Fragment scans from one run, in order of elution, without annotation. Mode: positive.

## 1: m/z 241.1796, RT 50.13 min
- large [> 50 %]: 223.0740 56.9510 83.0421 68.9570 54.9650
- medium [15–50 %]: 105.0230 97.1150 85.0580 121.1260 95.1090 181.0741 114.0700 157.0420 113.0550 110.9970 199.1920 213.1771 125.0941

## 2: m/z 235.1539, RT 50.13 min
- large [> 50 %]: 56.9841 179.0690
- small [≤ 15 %]: 123.0131 217.1060 109.0600 161.0051 95.0230 118.1540 132.9431 218.1770 147.0281

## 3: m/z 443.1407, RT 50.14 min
- large [> 50 %]: 203.0800
- medium [15–50 %]: 185.1230
- small [≤ 15 %]: 71.0270 139.0730 56.9810 121.1431

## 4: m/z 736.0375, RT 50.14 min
- large [> 50 %]: 551.9380 657.8710 88.0790 509.9670 74.0901 483.0110
- medium [15–50 %]: 524.9050 425.8980 584.0730 383.7500 442.0000 538.8911 511.7220 718.2300 536.8141 400.6951 615.9180 462.7410

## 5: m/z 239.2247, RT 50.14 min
- large [> 50 %]: 221.0990 102.1240 91.0210 73.0571
- medium [15–50 %]: 89.1230 104.9720 56.9210 44.9300
- small [≤ 15 %]: 123.0810 95.0991 132.9900 58.8940 119.0380 183.0360 68.9680 109.0791 163.0110 179.1261

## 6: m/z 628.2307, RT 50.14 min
- large [> 50 %]: 223.1181 241.0490 224.9980 371.3071 226.9521 226.1741
- medium [15–50 %]: 239.1470 299.0000 297.1991 301.2750 341.4061 222.0010 224.0291 299.3671 353.8220 354.9500 342.2791 240.0380

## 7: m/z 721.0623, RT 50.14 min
- large [> 50 %]: 88.1090
- small [≤ 15 %]: 384.8671 454.6690 555.4960 578.1640 403.0730 597.3140 86.1070 89.0940 495.9120 96.8851 428.9011 542.7610 359.0060 140.9920 660.8070 605.3390 470.5681

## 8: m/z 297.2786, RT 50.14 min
- large [> 50 %]: 226.9971
- medium [15–50 %]: 225.0081 90.9600 72.9130 228.9670 226.0710 56.9160 69.0110
- small [≤ 15 %]: 282.8920 54.9960 70.9980 281.0251 81.0380 85.1000 111.0960 93.0560 92.1070 74.9590

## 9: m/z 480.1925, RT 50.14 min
- large [> 50 %]: 222.9830 367.7220 227.0390 395.8121 241.0671 299.0351 302.9521 300.9230 141.9960
- medium [15–50 %]: 284.9661 373.0341 169.0521 102.0990 228.8590 142.9690 325.6690 243.0051 355.8040

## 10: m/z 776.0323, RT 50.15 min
- large [> 50 %]: 510.8470 426.8270 542.8361 606.0171
- medium [15–50 %]: 514.8060 468.6990 315.3510 716.1060 441.7900 316.3421 578.7880 384.9570 472.8000 591.9941 715.7311 526.8201 399.8340
- small [≤ 15 %]: 356.8710

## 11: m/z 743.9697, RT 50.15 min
- large [> 50 %]: 511.8350 620.9510 539.0230
- medium [15–50 %]: 496.8020 427.6580 412.9220 454.8280 578.8781 184.0400 469.7840 526.0660 455.2800
- small [≤ 15 %]: 355.0340 538.5830 497.2960 384.6860 620.5941 621.5541

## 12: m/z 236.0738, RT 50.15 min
- large [> 50 %]: 218.9960 56.9781 180.0860
- medium [15–50 %]: 140.9010 95.0571 179.0770 102.1120 57.9980
- small [≤ 15 %]: 76.9420 59.0111 104.0140 158.9870 218.0730 71.0450 143.0461 105.0810 113.0000 87.0440

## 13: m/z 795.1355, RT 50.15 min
- large [> 50 %]: 102.0950
- medium [15–50 %]: 551.9740
- small [≤ 15 %]: 184.0870 103.0361 509.9540 440.6861 584.1771 524.8150 334.7210 483.1000 582.8990 482.6780 735.2881 551.3410 550.9480

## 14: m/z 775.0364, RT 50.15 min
- large [> 50 %]: 315.2801
- medium [15–50 %]: 314.3340 467.8850 715.1171 425.6891 541.8541 509.8030
- small [≤ 15 %]: 314.7070 510.1100 482.9530 313.9181 541.5010 513.6170 355.8521 542.1840 604.7180 494.8490 401.2260

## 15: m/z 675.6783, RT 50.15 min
- large [> 50 %]: 369.3370 552.0290 383.7500 467.8550 510.0030
- medium [15–50 %]: 524.8751 184.1260 426.0090 398.7930 482.8650
- small [≤ 15 %]: 440.8851 399.9751 382.8050 583.9000 147.0441 161.0820 397.7720 355.9380

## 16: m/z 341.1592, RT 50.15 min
- large [> 50 %]: 73.0070 99.0470 91.0910
- medium [15–50 %]: 325.0010 56.9081
- small [≤ 15 %]: 71.0430 285.2350 95.1250 85.0420 81.0000 69.0640 97.0490 66.9641 136.9470 154.1071 82.9931

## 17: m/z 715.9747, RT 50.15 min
- large [> 50 %]: 510.9110 426.7680 468.7400 384.8110 578.9271
- medium [15–50 %]: 514.8671 356.8380 605.9710 483.8091 441.7780 543.0671 399.9011 400.7740 591.9871 521.8260 542.7410 469.1180 549.9750

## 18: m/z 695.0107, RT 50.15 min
- large [> 50 %]: 239.1390 221.1290 224.9400 295.0780 299.0380 369.1711
- medium [15–50 %]: 148.9840 513.7720 166.9281 555.9110 471.9070 587.9140
- small [≤ 15 %]: 313.2440 528.8101 444.8100 527.9930 358.9890 121.0640

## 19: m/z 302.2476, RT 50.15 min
- large [> 50 %]: 99.0001
- small [≤ 15 %]: 213.1300 54.9350 141.0920 107.0431 102.0910 93.0181

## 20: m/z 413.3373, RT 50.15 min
- large [> 50 %]: 102.0741
- medium [15–50 %]: 129.0021
- small [≤ 15 %]: 111.0050 357.9580 203.0640 358.3401 56.9540 301.2870 183.9951 227.1641 149.0850 101.0520 146.9511 354.8180 87.0160 189.1310 115.1280 121.0771

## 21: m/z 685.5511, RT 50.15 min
- large [> 50 %]: 570.5640
- medium [15–50 %]: 360.0320 358.9701
- small [≤ 15 %]: 430.0440 355.9940 160.1671 356.7291 285.2310 535.2430 167.1521 303.2400 429.1790 272.1481 369.0340 88.0030 415.2731 239.2260 150.1260

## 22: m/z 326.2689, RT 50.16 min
- large [> 50 %]: 242.0300
- medium [15–50 %]: 58.9510
- small [≤ 15 %]: 87.9950 284.0890 182.9350 120.9930 71.0010 117.1270 88.9260 224.1510 265.9390 85.0310 298.1681 56.9440 69.0110 81.0570 165.0300 95.0431

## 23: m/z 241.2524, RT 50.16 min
- large [> 50 %]: 105.0590 102.1200 57.0111 83.0520 69.0291 223.0330 54.9790 97.0920
- medium [15–50 %]: 71.0431 81.0200 91.1240 111.0790 213.0921 42.9381 109.0481 159.1280 139.0020 93.0221

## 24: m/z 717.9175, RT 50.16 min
- large [> 50 %]: 184.0880 426.9450
- medium [15–50 %]: 528.9661 442.4740 498.8091 534.8520 429.7531 552.8500 524.7560 356.7060 426.4980 485.8050 457.8520 357.9820 87.9520 544.3730 403.9380 702.0700

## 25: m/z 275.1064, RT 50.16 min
- large [> 50 %]: 105.0270 257.0850
- medium [15–50 %]: 197.1790 56.9770 201.1850 107.0931 95.1260 109.1441 148.9671 83.1201
- small [≤ 15 %]: 69.0191 146.9671 187.1331 215.2450 84.9981 163.0890 122.8800 172.9980

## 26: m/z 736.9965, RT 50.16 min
- large [> 50 %]: 553.0230 88.1030 525.8691 658.8611 510.8260
- medium [15–50 %]: 483.9540 426.8441 384.7870 511.1281 468.7160 398.7290 585.0000 441.8830 469.0400 356.8860
- small [≤ 15 %]: 525.5161 719.4650 526.8441

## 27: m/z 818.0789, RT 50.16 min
- large [> 50 %]: 184.1641
- medium [15–50 %]: 525.8160 572.0421 758.1301 574.6210 426.4790 604.1661 184.9690 552.8850 446.1780 295.0640 511.0130 299.2310 677.6241 565.4321 148.9740 442.7420 499.7320

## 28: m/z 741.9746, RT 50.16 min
- large [> 50 %]: 184.0350
- medium [15–50 %]: 508.6201 185.0461 535.9840 281.2170 618.0070 88.0690 509.4861 410.0021
- small [≤ 15 %]: 425.0090 429.0150 656.8600 167.0860 676.8530 494.2550 398.0640 617.5610 647.0361

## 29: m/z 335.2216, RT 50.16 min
- large [> 50 %]: 335.2220
- medium [15–50 %]: 148.9570
- small [≤ 15 %]: 121.0601 240.9530 56.9370 85.0980 71.0610 193.0310 123.0320 202.0180 95.0701 82.9750 165.0590 168.0670 70.1001 125.0611 307.1070 109.0241

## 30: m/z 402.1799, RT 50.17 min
- large [> 50 %]: 226.1010 296.0620 225.1021 240.0470 222.0370 99.0790
- medium [15–50 %]: 300.0050 239.1490 221.1110 314.0410 148.9550 99.9680 226.9290 171.0820 167.0630 72.8980 295.1021
- small [≤ 15 %]: 168.0250

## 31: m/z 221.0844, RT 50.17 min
- large [> 50 %]: 149.0300
- medium [15–50 %]: 91.0161 72.9581
- small [≤ 15 %]: 208.9451 93.0450 74.9960 177.0760 205.0870 44.9740 163.0920 56.9660 74.0490

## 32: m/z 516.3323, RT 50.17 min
- large [> 50 %]: 102.0900
- medium [15–50 %]: 88.0270
- small [≤ 15 %]: 119.0960 355.2580 89.0550 85.0410 327.2370 421.1630 135.1671

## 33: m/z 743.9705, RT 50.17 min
- large [> 50 %]: 622.0621 184.0020 512.7950 497.8660 539.8670
- medium [15–50 %]: 540.1771 621.6500 526.8890 428.7510 400.7350 454.8020 511.8391 538.8080 469.8451 470.7531 498.3170 579.8310 513.2460

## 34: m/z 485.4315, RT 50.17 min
- large [> 50 %]: 58.9380
- medium [15–50 %]: 284.9011 201.9940 401.8940 373.8880 184.1200 357.9360 358.3080
- small [≤ 15 %]: 356.6640 429.7361 429.2030 143.1760 428.1810 56.8891 197.0750 342.1160 385.2921 375.6740

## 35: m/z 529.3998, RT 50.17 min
- large [> 50 %]: 102.1111
- medium [15–50 %]: 184.0670 103.1330 104.1070
- small [≤ 15 %]: 511.4351 88.0410

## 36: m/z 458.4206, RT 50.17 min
- large [> 50 %]: 88.1220
- medium [15–50 %]: 127.0890 102.0870 308.2500 315.2280 108.9690
- small [≤ 15 %]: 199.0841 74.0381 153.1200 313.3130 358.6811 203.1810 357.7081 398.0811 356.7600 133.0100 271.7360 360.8531

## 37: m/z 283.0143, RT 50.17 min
- large [> 50 %]: 142.0741
- medium [15–50 %]: 88.0471
- small [≤ 15 %]: 54.8941

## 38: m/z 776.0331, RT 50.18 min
- large [> 50 %]: 512.8831
- medium [15–50 %]: 428.8560 516.9191 717.9100 102.1170 545.1010 581.0340 517.8240 470.7640 485.7510 386.7120 608.0190 566.8780 521.7430
- small [≤ 15 %]: 471.2200 469.8420 554.9780 543.9700

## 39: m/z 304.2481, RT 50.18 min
- large [> 50 %]: 111.0990 69.0630
- medium [15–50 %]: 99.0070
- small [≤ 15 %]: 215.0721 112.9351 123.0540 54.9530 199.0430 72.9120 116.9310 88.1111 135.1100 142.9711 100.9380 142.0670 160.1130 103.1081 268.1581

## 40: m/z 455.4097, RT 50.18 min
- large [> 50 %]: 231.1790
- medium [15–50 %]: 355.7010 88.1050 102.1240 385.7470 366.7400 177.0051 413.8031 386.2480
- small [≤ 15 %]: 185.1730 123.0700 70.9270 395.1970 101.0131 437.3330 411.3011 156.0300 189.1070

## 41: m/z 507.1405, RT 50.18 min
- large [> 50 %]: 123.0360 381.7720
- medium [15–50 %]: 424.0200 123.9510 353.9601 88.0241 490.0261 382.2041 346.0050 412.0440
- small [≤ 15 %]: 104.0651 354.6901 433.0510 465.7541 428.7840 460.3051 423.0240 368.1171

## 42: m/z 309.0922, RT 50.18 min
- large [> 50 %]: 58.9501
- medium [15–50 %]: 123.0851 56.9850
- small [≤ 15 %]: 117.0850 249.1351 81.0631 149.0050

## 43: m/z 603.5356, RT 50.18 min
- large [> 50 %]: 80.9910 95.0990 83.1190 109.0851 97.0490 135.0771 67.0381
- medium [15–50 %]: 123.1440 69.0780 110.9660 102.0610 455.7020 107.0650 585.4570 78.9490 413.1910 85.0241 247.2330

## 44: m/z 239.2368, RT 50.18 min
- large [> 50 %]: 221.0810 90.9751
- medium [15–50 %]: 89.0260 105.0090 56.9250 58.9510
- small [≤ 15 %]: 137.0000 196.9991 81.0650 55.0090 193.0371 109.0890 164.9221 97.0071 67.0240 69.0610 125.0950 82.9640

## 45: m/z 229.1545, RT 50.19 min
- large [> 50 %]: 100.0661 229.1510
- medium [15–50 %]: 68.9930
- small [≤ 15 %]: 114.0320 54.9240 115.1151 150.9390 88.0740 105.0591 57.0000 95.1341 83.0121 109.1050 159.0700 73.0070 123.0171 155.0670 70.9950

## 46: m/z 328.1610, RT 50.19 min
- large [> 50 %]: 239.0040 221.0771
- medium [15–50 %]: 225.0891 98.9330
- small [≤ 15 %]: 57.0000 234.0181 85.0100 102.0830 91.0731 310.2710 154.1150 227.1430 70.9751 209.0711 90.1001

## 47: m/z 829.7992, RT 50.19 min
- large [> 50 %]: 570.6440
- medium [15–50 %]: 523.4750 184.0581
- small [≤ 15 %]: 646.5850 120.9891 225.1330

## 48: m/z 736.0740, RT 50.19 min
- large [> 50 %]: 102.1131
- medium [15–50 %]: 74.0241 551.9930 509.8921
- small [≤ 15 %]: 383.8151 524.7180 398.4781 584.1381 468.9330 525.0291 285.1180 425.8490 470.9050 384.2280 620.9810 499.5511 468.4360 543.2590

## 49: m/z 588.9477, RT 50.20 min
- large [> 50 %]: 357.7330 441.8200 399.9611 398.7470
- medium [15–50 %]: 356.7050 415.0340 358.1801 440.8850 457.0660 371.6910 456.7130 526.0030
- small [≤ 15 %]: 355.9980 455.9861 483.6610 547.8680 473.3241 397.8461

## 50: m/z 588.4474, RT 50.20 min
- large [> 50 %]: 88.0741
- medium [15–50 %]: 102.0731 281.1441
- small [≤ 15 %]: 456.2870 532.3380 553.6340 473.8241 346.2360 123.1060 313.0881 379.8560 441.1070 297.3420 298.9970 406.4290 299.3651 202.0060 80.9850

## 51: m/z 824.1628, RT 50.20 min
- large [> 50 %]: 552.9741 584.9451 510.9271 525.9410
- medium [15–50 %]: 631.0100 468.9340 617.2750 314.0861 133.1660 552.5720 208.2300 715.9090
- small [≤ 15 %]: 555.9350 549.3730 813.1520 578.0251 565.2650 771.4370

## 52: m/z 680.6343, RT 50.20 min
- large [> 50 %]: 680.6281
- medium [15–50 %]: 551.2700 607.4200 662.7580
- small [≤ 15 %]: 495.2851 663.6041 472.8870 514.9060 102.0891 556.9641 487.8641 381.7140 88.0960 430.7770 512.4471 388.7540 388.4270 495.7420

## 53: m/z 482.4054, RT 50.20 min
- large [> 50 %]: 283.1610 89.0080 133.0560
- medium [15–50 %]: 177.1781 399.0100 102.0720 371.0141 465.3000 355.8120 97.0290 57.0361 85.0220 101.0091 183.9810 426.9490 242.8650
- small [≤ 15 %]: 395.6960 189.0720

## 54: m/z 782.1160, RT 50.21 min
- large [> 50 %]: 184.0470
- medium [15–50 %]: 88.0660
- small [≤ 15 %]: 552.9100 525.9850 584.9551 510.9610 426.7190 86.0550 468.8640

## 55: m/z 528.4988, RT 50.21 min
- large [> 50 %]: 102.1131
- medium [15–50 %]: 184.0610 104.0060 103.0470
- small [≤ 15 %]: 511.5220

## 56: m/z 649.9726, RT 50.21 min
- large [> 50 %]: 550.0181 465.7001
- medium [15–50 %]: 423.7930 523.0040 539.7360 397.7721 507.8380 396.6840 480.8060 372.8270 438.7300 381.4200 481.3260 414.6830 470.8040 456.8610 264.1850
- small [≤ 15 %]: 582.0231

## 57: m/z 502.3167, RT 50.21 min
- large [> 50 %]: 88.0881
- small [≤ 15 %]: 74.0580 264.1731 308.2700 86.0771 485.1640 132.9840 119.0040

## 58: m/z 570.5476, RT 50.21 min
- large [> 50 %]: 272.2560 94.9930 71.0291 225.1761 81.0260
- medium [15–50 %]: 83.1140 121.1370 66.9950 97.0870 135.0611 111.1370 89.0461 123.1510 68.9680 85.1140 109.1200 132.9060 149.1800

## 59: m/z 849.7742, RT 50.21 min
- large [> 50 %]: 576.4130 550.4460
- medium [15–50 %]: 549.4630 578.6120 575.4830 552.5120 184.0660 604.8030 265.2500 95.0790
- small [≤ 15 %]: 551.0150 575.1700 578.2180 123.0250 551.4631 111.1090 147.0690 576.7440

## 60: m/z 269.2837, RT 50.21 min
- large [> 50 %]: 99.0161
- medium [15–50 %]: 54.9400
- small [≤ 15 %]: 56.9930 80.9780 69.0080 84.9970 97.0801 83.0661 125.0420

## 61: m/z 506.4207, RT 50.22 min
- large [> 50 %]: 88.1220
- small [≤ 15 %]: 300.7891 60.0171 460.2281

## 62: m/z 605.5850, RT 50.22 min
- large [> 50 %]: 605.5801 346.4170
- medium [15–50 %]: 299.2310 570.5980
- small [≤ 15 %]: 83.0411 97.1271 95.0200 81.0150 85.1000 71.0940 429.6801 457.7420 108.9550 69.0380 225.1510 264.2971 345.3101 66.9460

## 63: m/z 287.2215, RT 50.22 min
- large [> 50 %]: 98.9940 69.0460 287.2250
- medium [15–50 %]: 54.9280 56.9941 109.1210 95.0920 269.2660 123.1260 83.0320 135.0840 227.2011 147.0130 81.0471 124.9290
- small [≤ 15 %]: 121.1251 133.1120 160.9240

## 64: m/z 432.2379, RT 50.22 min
- large [> 50 %]: 119.0381
- medium [15–50 %]: 135.0081
- small [≤ 15 %]: 361.9791 99.0061 88.0290 360.7870 355.2600 415.0880 88.9470 359.7321 345.6840 156.7990 147.0880 361.1481 295.1711 110.8971 348.0380 338.1980

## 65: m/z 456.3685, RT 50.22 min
- large [> 50 %]: 102.1100
- medium [15–50 %]: 73.9600
- small [≤ 15 %]: 232.1301 356.9091 414.3830 383.9450 58.8930 184.0460 387.1100 336.0240 334.8000 407.9290 95.0720

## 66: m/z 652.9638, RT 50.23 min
- large [> 50 %]: 553.9901 511.9120
- medium [15–50 %]: 586.0161 427.7370 526.7980 469.7630 357.7890 385.9370
- small [≤ 15 %]: 469.0000 426.8551 527.1490 384.9550 485.0580 400.6570 485.9001 470.1580 515.7341 586.5650

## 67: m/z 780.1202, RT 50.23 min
- large [> 50 %]: 88.0870 184.0450 597.5090
- medium [15–50 %]: 721.4480 551.1690 582.9890 523.7761 466.8210 515.0310 514.7050 575.4190 102.0990 403.8240 146.9880
- small [≤ 15 %]: 550.8030 508.7430 504.2440 382.7920

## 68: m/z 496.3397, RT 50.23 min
- large [> 50 %]: 184.0370 104.0441 496.3470
- small [≤ 15 %]: 478.3670 440.2480 384.1540 102.1401 478.9881 258.3120 477.8071 56.9881

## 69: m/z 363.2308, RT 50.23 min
- large [> 50 %]: 148.9641
- medium [15–50 %]: 56.9451
- small [≤ 15 %]: 251.0940 88.9940

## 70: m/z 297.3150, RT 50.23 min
- large [> 50 %]: 227.0011
- medium [15–50 %]: 225.0350 91.0320 57.0261 73.0711 226.0130
- small [≤ 15 %]: 81.0290 229.0090 83.0630 93.0080 71.0061 68.9400 111.1080 97.0960 282.9781 94.9940 281.0121 149.1370

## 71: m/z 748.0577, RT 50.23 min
- large [> 50 %]: 748.0510 542.7460
- medium [15–50 %]: 102.0380 458.1631 355.8170 618.8320 356.6800 514.8580 493.8980 525.2800 458.7500 398.8940 402.7370 624.7420 85.0670 416.7010 184.0490 146.9481

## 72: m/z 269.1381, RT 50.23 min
- large [> 50 %]: 99.0421 100.0430
- medium [15–50 %]: 54.9070 56.9730 158.0581 71.0391
- small [≤ 15 %]: 167.9801 55.9060 189.1190 95.0840 88.0550 241.9300 185.9711 101.8871 196.9440 123.0751 96.0031 165.1370

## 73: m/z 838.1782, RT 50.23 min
- large [> 50 %]: 102.0361
- medium [15–50 %]: 552.9340 585.0400 183.9890
- small [≤ 15 %]: 379.2120 526.5021 103.0450 525.8360 357.0710 81.0360 553.2610 511.0440 371.1470 545.9490 524.5880 506.7140 529.9601 792.3260

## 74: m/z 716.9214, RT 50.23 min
- large [> 50 %]: 579.9241 470.0410 511.9030 427.5021 442.8090 484.8620 522.9090
- medium [15–50 %]: 607.0480 515.7321 427.9440 386.0820 441.7040 384.7310 468.9351 543.7540 426.9450 399.8840 495.1310

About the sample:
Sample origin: Homo sapiens
Instrument: Orbitrap Eclipse
Material: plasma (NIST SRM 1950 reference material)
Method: MS/MS in quadrupole linear ion trap
Study: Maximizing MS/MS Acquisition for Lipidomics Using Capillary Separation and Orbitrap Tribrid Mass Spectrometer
